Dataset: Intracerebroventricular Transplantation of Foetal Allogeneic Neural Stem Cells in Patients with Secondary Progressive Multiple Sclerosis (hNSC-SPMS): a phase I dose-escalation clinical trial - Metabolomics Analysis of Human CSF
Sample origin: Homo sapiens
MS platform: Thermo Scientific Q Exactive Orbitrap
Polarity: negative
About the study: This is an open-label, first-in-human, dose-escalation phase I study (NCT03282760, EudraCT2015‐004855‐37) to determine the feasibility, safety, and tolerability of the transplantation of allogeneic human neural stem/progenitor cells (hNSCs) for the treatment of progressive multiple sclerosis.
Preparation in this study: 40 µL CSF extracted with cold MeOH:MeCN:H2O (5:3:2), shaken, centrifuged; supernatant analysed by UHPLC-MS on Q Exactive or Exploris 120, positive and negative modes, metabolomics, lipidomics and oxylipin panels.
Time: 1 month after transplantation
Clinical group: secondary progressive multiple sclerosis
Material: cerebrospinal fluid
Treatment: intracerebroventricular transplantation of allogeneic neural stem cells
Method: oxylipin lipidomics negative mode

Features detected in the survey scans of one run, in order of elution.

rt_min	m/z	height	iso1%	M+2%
4.90	531.1780	3.4e4	-	-
4.90	658.1579	3.0e4	-	-
4.90	520.3854	2.8e4	-	-
4.90	202.1078	2.4e4	-	-
4.90	569.0668	2.1e4	-	-
4.91	656.1602	8.5e4	-	-
4.91	169.0973	2.6e4	-	-
4.91	257.2122	2.3e4	-	-
4.91	139.0502	2.0e4	-	-
4.91	255.1963	3.5e4	-	-
4.91	112.0390	2.8e4	-	-
4.92	597.0809	1.8e5	56	31
4.92	137.0709	4.3e4	-	-
4.92	566.3465	4.2e4	-	-
4.92	173.1174	3.3e4	-	-
4.92	127.0865	2.3e4	-	-
4.92	204.9399	2.2e4	-	-
4.92	118.9256	2.0e4	-	-
4.92	369.3010	5.9e4	25	-
4.92	121.0395	4.1e4	-	-
4.92	105.0444	2.4e4	-	-
4.92	289.9368	2.2e4	-	-
4.92	275.1505	2.1e4	-	-
4.92	429.2850	2.1e4	-	-
4.92	173.0297	2.0e4	-	-
4.93	467.1234	7.0e4	32	20
4.93	445.3171	4.5e4	-	-
4.93	162.0188	2.8e4	-	-
4.93	145.0859	2.7e4	-	-
4.94	113.0707	1.6e5	-	-
4.94	337.2060	9.7e4	22	-
4.94	301.0057	3.0e5	-	-
4.94	509.1004	2.9e5	38	29
4.94	499.0720	2.9e5	38	56
4.94	540.3308	2.8e5	30	-
4.94	419.0508	2.1e5	32	22
4.94	343.0526	1.6e5	-	-
4.94	441.0326	1.6e5	42	22
4.94	553.1271	1.1e5	35	23
4.94	271.0130	7.1e4	-	-
4.94	185.1176	5.1e4	-	-
4.94	377.0387	4.5e4	-	-
4.94	160.8917	4.3e4	-	-
4.94	667.0477	4.0e4	-	-
4.94	303.0025	3.6e4	-	-
4.94	510.0100	3.5e4	-	-
4.94	608.3187	3.3e4	-	-
4.94	347.0114	3.2e4	-	-
4.94	161.8931	2.7e4	-	-
4.94	526.0911	2.6e4	-	-
4.94	503.0667	2.6e4	-	-
4.94	187.1332	2.3e4	-	-
4.94	480.3089	2.3e4	-	-
4.94	530.3021	2.3e4	-	-
4.94	144.0655	2.1e4	-	-
4.94	130.9825	1.9e4	-	-
4.95	645.0659	1.9e5	53	44
4.95	141.0909	1.1e5	-	-
4.95	228.9658	1.1e5	-	-
4.95	285.2071	9.4e4	-	-
4.95	347.2439	8.7e4	26	-
4.95	143.1066	8.2e4	-	-
4.95	635.0366	7.4e4	41	63
4.95	353.1944	6.3e4	-	-
4.95	162.8925	6.0e4	-	-
4.95	509.0084	5.4e4	-	-
4.95	302.0049	4.9e4	-	-
4.95	491.0901	4.2e4	40	-
4.95	418.9586	4.0e4	-	-
4.95	337.2153	2.6e4	-	-
4.95	409.1359	2.3e4	-	-
4.95	355.2279	2.2e4	-	-
4.95	242.9431	2.2e4	-	-
4.95	511.0066	2.0e4	-	-
4.95	583.0287	8.2e4	46	40
4.95	635.4255	4.4e4	47	-
4.95	567.1426	3.3e4	-	-
4.95	713.0532	3.1e4	-	-
4.95	585.4487	2.6e4	-	-
4.95	341.2696	2.6e4	-	-
4.95	655.0686	2.0e4	63	-
4.96	567.4380	3.0e5	38	8
4.97	269.2122	1.1e5	17	-
4.97	647.1082	3.3e4	59	-
4.97	627.4956	2.6e4	-	-
4.98	407.1874	1.2e5	20	-
4.98	261.1347	2.3e4	-	-
4.98	249.9781	2.1e4	-	-
4.98	397.1586	2.0e4	-	-
4.99	223.3784	5.0e4	-	-
4.99	108.0441	2.9e4	-	-
4.99	125.0708	2.7e4	-	-
4.99	133.0494	2.4e4	-	-
4.99	299.0509	2.3e4	-	-
5.00	597.0811	1.4e5	46	31
5.00	643.0866	4.8e4	53	37
5.00	472.3280	3.4e4	33	-
5.00	593.4537	5.8e4	40	-
5.00	424.0742	4.5e4	-	-
5.00	309.0837	2.0e4	-	-
5.01	343.0527	1.8e5	21	15
5.01	499.0721	1.7e5	38	62
5.01	441.0327	1.7e5	31	16
5.01	271.0132	6.9e4	-	-
5.01	553.1272	6.7e4	44	28
5.01	727.4437	2.4e4	57	-
5.01	215.1284	2.1e4	-	-
5.02	301.0058	3.1e5	-	-
5.02	419.0509	2.6e5	29	18
5.02	463.0956	2.3e5	39	26
5.02	228.9658	1.3e5	-	-
5.02	302.0049	6.6e4	-	-
5.02	347.0113	4.1e4	-	-
5.02	391.0920	2.1e4	-	-
5.02	237.0437	1.9e4	-	-
5.02	347.2441	1.2e5	17	-
5.02	299.2017	1.2e5	25	-
5.02	224.0321	1.0e5	-	-
5.02	544.3857	1.0e5	33	-
5.02	375.0249	6.4e4	23	-
5.02	227.2013	5.9e4	-	-
5.02	381.2318	4.6e4	-	-
5.02	377.0389	4.4e4	-	-
5.02	303.0025	4.1e4	-	-
5.02	307.1951	4.0e4	-	-
5.02	316.9480	3.5e4	-	-
5.02	337.2152	3.4e4	-	-
5.02	116.9195	2.7e4	-	-
5.02	367.1891	2.5e4	-	-
5.02	216.1236	2.5e4	-	-
5.02	229.9652	1.9e4	-	-
5.03	566.3465	2.3e5	30	-
5.03	255.2329	2.0e5	17	-
5.03	226.0064	1.9e5	8	-
5.03	227.0040	1.4e5	-	-
5.03	223.3759	9.1e4	-	-
5.03	463.2340	5.9e4	-	-
5.03	484.0411	5.5e4	-	-
5.03	323.2205	5.3e4	-	-
5.03	451.0589	4.4e4	-	-
5.03	506.0515	4.1e4	-	-
5.03	446.1612	3.4e4	-	-
5.03	634.3344	3.4e4	-	-
5.03	208.9757	3.0e4	-	-
5.03	284.2676	2.4e4	-	-
5.03	452.2782	2.2e4	-	-
5.03	433.0297	2.1e4	-	-
5.03	229.1440	2.1e4	-	-
5.03	351.2519	1.9e4	-	-
5.03	281.2487	1.9e4	-	-
5.03	313.1647	1.9e4	-	-
5.04	653.4064	4.9e4	-	-
5.04	147.0651	2.8e4	-	-
5.04	161.0809	2.5e4	-	-
5.04	393.1049	2.0e4	-	-
5.04	647.1097	2.1e5	55	79
5.04	509.1005	1.3e5	37	-
5.04	613.0752	6.7e4	51	36
5.04	307.0472	6.5e4	-	-
5.04	233.0281	3.5e4	-	-
5.04	159.0085	3.2e4	-	-
5.04	674.1285	2.8e4	53	-
5.04	291.0161	2.6e4	-	-
5.04	429.2859	2.6e4	-	-
5.04	107.0237	2.5e4	-	-
5.04	303.9887	2.4e4	-	-
5.04	356.1869	2.1e4	-	-
5.05	569.0676	1.3e5	48	36
5.05	425.2580	2.9e4	-	-
5.05	451.0227	2.5e4	-	-
5.06	523.0622	2.9e5	44	30
5.06	433.0119	6.5e4	35	26
5.06	559.0388	4.8e4	50	60
5.06	342.2651	2.5e4	-	-
5.08	485.0377	6.7e4	41	-
5.08	502.3753	3.7e4	-	-
5.08	483.0408	1.3e5	-	-
5.08	507.0307	6.6e4	42	32
5.08	537.0958	5.3e4	40	-
5.08	553.0362	2.0e4	-	-
5.10	453.0368	2.7e5	23	-
5.10	347.0112	2.4e5	20	16
5.10	350.9697	1.5e5	24	14
5.10	465.0560	1.3e5	33	60
5.10	491.0904	1.1e5	34	-
5.10	699.0765	1.1e5	71	-
5.10	597.0811	1.1e5	41	-
5.10	731.0668	8.8e4	-	-
5.10	393.0168	8.3e4	17	-
5.10	531.3175	7.8e4	35	-
5.10	564.3442	5.1e4	41	-
5.10	581.0473	4.6e4	-	-
5.10	733.0656	4.3e4	-	-
5.10	317.0186	3.5e4	-	-
5.10	233.9240	3.3e4	-	-
5.10	643.0581	3.3e4	-	-
5.10	533.0052	3.0e4	-	-
5.10	426.0069	2.8e4	-	-
5.10	628.1089	2.7e4	-	-
5.10	615.1096	2.5e4	-	-
5.10	607.0002	2.5e4	-	-
5.10	275.9709	2.3e4	-	-
5.10	583.0488	2.2e4	-	-
5.10	537.0773	2.1e4	-	-
5.11	232.9243	2.1e5	-	-
5.11	539.0934	1.9e5	45	30
5.11	671.1002	1.9e5	64	43
5.11	602.0891	1.5e5	45	34
5.11	274.9718	1.4e5	-	-
5.11	667.0483	1.2e5	-	-
5.11	507.0020	1.1e5	39	-
5.11	305.9635	9.1e4	-	-
5.11	653.0866	6.9e4	65	37
5.11	306.9610	6.6e4	-	-
5.11	527.0205	4.7e4	-	-
5.11	589.0701	4.3e4	61	-
5.11	641.0164	3.7e4	57	-
5.11	389.0588	3.2e4	-	-
5.11	471.0247	3.2e4	-	-
5.11	700.9831	2.6e4	-	-
5.11	563.0360	2.6e4	-	-
5.11	702.0753	2.5e4	-	-
5.11	637.0688	2.3e4	-	-
5.11	639.1272	2.2e4	-	-
5.11	240.0636	9.1e4	-	-
5.11	561.0569	6.6e4	32	-
5.11	643.1412	6.3e4	55	29
5.11	223.3750	4.4e4	-	-
5.11	469.0513	2.8e4	-	-
5.12	629.1256	2.7e5	48	32
5.12	509.0110	2.6e5	48	37
5.12	645.0660	1.6e5	46	39
5.12	418.9591	1.2e5	36	-
5.12	425.0057	9.1e4	-	-
5.12	539.0123	4.1e4	49	-
5.12	582.0498	3.3e4	-	-
5.12	316.0576	3.2e4	-	-
5.12	165.2613	3.2e4	-	-
5.12	490.9982	2.7e4	-	-
5.12	478.2940	2.4e4	-	-
5.12	234.9212	2.1e4	-	-
5.12	635.0373	2.0e5	41	61
5.12	315.0580	1.7e5	-	-
5.12	659.0273	1.5e5	56	45
5.12	647.1094	1.2e5	60	64
5.12	623.1259	7.4e4	42	29
5.12	668.0489	7.0e4	-	-
5.12	701.0752	6.4e4	-	-
5.12	701.4273	6.0e4	45	-
5.12	732.0676	5.5e4	-	-
5.12	725.3230	5.2e4	37	-
5.12	669.0463	4.9e4	-	-
5.12	627.1087	4.9e4	-	-
5.12	698.2867	3.9e4	-	-
5.12	499.0433	3.8e4	-	-
5.12	587.0167	3.5e4	-	-
5.12	525.0416	3.1e4	-	-
5.12	638.1260	2.9e4	-	-
5.12	691.3985	2.9e4	-	-
5.12	164.8184	2.9e4	-	-
5.12	238.6728	2.6e4	-	-
5.12	300.0433	2.6e4	-	-
5.12	643.0152	2.6e4	-	-
5.12	624.1083	2.5e4	-	-
5.12	611.1335	2.3e4	-	-
5.12	158.8921	2.2e4	-	-
5.12	739.3392	2.1e4	-	-
5.12	701.1641	2.1e4	-	-
5.12	713.0538	2.1e4	-	-
5.12	689.0922	2.1e4	-	-
5.13	248.0797	1.9e4	-	-
5.15	583.2565	1.2e5	31	-
5.15	369.1410	8.1e4	24	-
5.15	333.1382	7.1e4	21	-
5.15	415.1467	3.2e4	-	-
5.16	505.3022	2.0e4	-	-
5.17	613.0757	5.3e4	53	45
5.18	553.0366	2.4e4	-	-
5.18	357.0140	3.0e5	28	-
5.19	597.0812	1.6e5	52	34
5.19	644.0870	3.4e4	-	-
5.19	633.0575	2.4e4	55	55
5.19	477.3700	2.3e4	-	-
5.19	645.0858	2.3e4	-	-
5.20	523.0623	2.4e5	43	29
5.20	271.2280	6.9e4	18	-
5.20	643.0866	5.0e4	-	-
5.20	559.0388	3.9e4	42	53
5.20	569.0674	3.0e4	42	-
5.22	733.1372	8.4e4	68	50
5.22	363.2214	5.3e4	19	-
5.22	531.3176	5.3e4	28	-
5.22	723.1082	2.8e4	-	-
5.22	725.1059	2.0e4	-	-
5.22	351.2214	1.9e4	-	-
5.24	387.0611	2.8e5	27	16
5.26	573.0907	7.7e4	44	-
5.26	475.3642	3.0e4	-	-
5.26	515.0513	3.4e4	-	-
5.27	519.1030	8.2e4	-	-
5.28	224.3775	2.5e5	-	-
5.28	239.6701	2.2e5	-	-
5.28	167.0191	2.2e5	-	-
5.28	223.6769	2.1e5	-	-
5.28	164.8180	2.0e5	-	-
5.28	301.0232	2.0e5	-	-
5.28	282.9948	1.7e5	-	-
5.28	242.0386	1.5e5	-	-
5.28	224.6719	1.1e5	-	-
5.28	598.1300	1.0e5	-	-
5.29	136.0467	2.9e5	-	-
5.29	221.0485	2.3e5	-	-
5.29	117.0544	2.2e5	-	-
5.29	150.9877	1.9e5	-	-
5.29	103.0387	1.6e5	-	-
5.29	321.2099	1.5e5	-	-
5.29	243.0353	1.4e5	-	-
5.29	265.1473	1.2e5	-	-
5.29	312.1719	1.2e5	-	-
5.29	507.0304	1.1e5	-	-
5.29	240.6648	1.1e5	-	-
5.29	301.0409	2.4e5	-	-
5.29	133.0678	1.2e5	-	-
5.29	238.2700	1.2e5	-	-
5.29	118.9610	7.7e4	-	-
5.30	659.0278	1.2e5	-	-
5.30	284.0851	1.1e5	-	-
5.30	643.1410	1.1e5	-	-
5.30	436.0826	8.1e4	-	-
5.31	391.0192	2.3e5	-	-
5.31	225.3772	1.4e5	-	-
5.31	467.0526	1.2e5	-	-
5.31	297.5819	1.1e5	-	-
5.31	158.9775	8.2e4	-	-
5.32	165.2610	2.2e5	-	-
5.32	553.1095	1.3e5	-	-
5.32	599.1141	1.2e5	-	-
5.32	164.8206	1.2e5	-	-
5.32	149.1984	1.1e5	-	-
5.32	377.0033	8.8e4	-	-
5.32	639.1819	7.6e4	-	-
5.32	282.9944	7.3e4	-	-
5.32	567.0887	2.6e5	45	26
5.32	117.0544	1.4e5	-	-
5.32	189.0075	9.6e4	-	-
5.32	575.0700	6.3e4	-	-
5.33	106.0397	8.5e4	-	-
5.33	451.0226	6.1e4	-	-
5.33	143.0452	5.7e4	-	-
5.33	597.0805	5.3e4	-	-
5.33	115.0387	4.3e4	-	-
5.33	178.0978	3.7e4	-	-
5.33	495.0488	9.7e4	-	-
5.33	595.1010	9.1e4	62	-
5.33	248.9601	7.1e4	-	-
5.33	117.9273	6.6e4	-	-
5.33	554.1099	5.2e4	-	-
5.34	433.0113	1.2e5	-	-
5.34	651.0859	4.3e4	-	-
5.34	121.0394	3.5e4	-	-
5.34	215.0091	2.6e4	-	-
5.34	201.1128	2.2e4	-	-
5.34	656.1602	8.6e4	-	-
5.34	171.0265	7.2e4	-	-
5.34	126.0548	5.1e4	-	-
5.34	144.0654	2.6e4	-	-
5.34	733.0655	2.4e4	-	-
5.34	452.0231	2.2e4	-	-
5.34	218.9823	2.0e4	-	-
5.35	311.0993	2.9e4	-	-
5.35	132.0555	2.1e4	-	-
5.35	300.0253	2.6e5	7	11
5.35	301.0231	2.0e5	-	-
5.35	159.8928	3.4e4	-	-
5.35	159.0653	2.7e4	-	-
5.35	108.0441	2.6e4	-	-
5.35	182.0815	2.0e4	-	-
5.36	557.0590	5.0e4	37	46
5.36	121.0282	3.5e4	-	-
5.36	433.0291	3.4e4	-	-
5.36	156.8938	3.2e4	-	-
5.36	159.1015	2.9e4	-	-
5.36	731.1776	2.5e4	69	-
5.36	160.8917	3.3e4	-	-
5.37	165.0658	2.1e4	-	-
5.37	659.0820	2.1e4	-	-
5.38	167.0816	2.3e4	-	-
5.38	161.8931	2.0e4	-	-
5.38	259.1188	2.0e4	-	-
5.38	145.0859	2.2e4	-	-
5.38	164.8946	1.9e4	-	-
5.39	644.1424	2.2e4	-	-
5.39	204.9399	2.0e4	-	-
5.39	509.0643	2.3e5	41	24
5.39	391.0194	1.4e5	33	16
5.39	589.0869	1.4e5	-	-
5.39	531.0463	1.2e5	34	28
5.39	591.0836	9.8e4	41	21
5.39	553.1093	9.1e4	-	-
5.39	433.0664	8.0e4	24	16
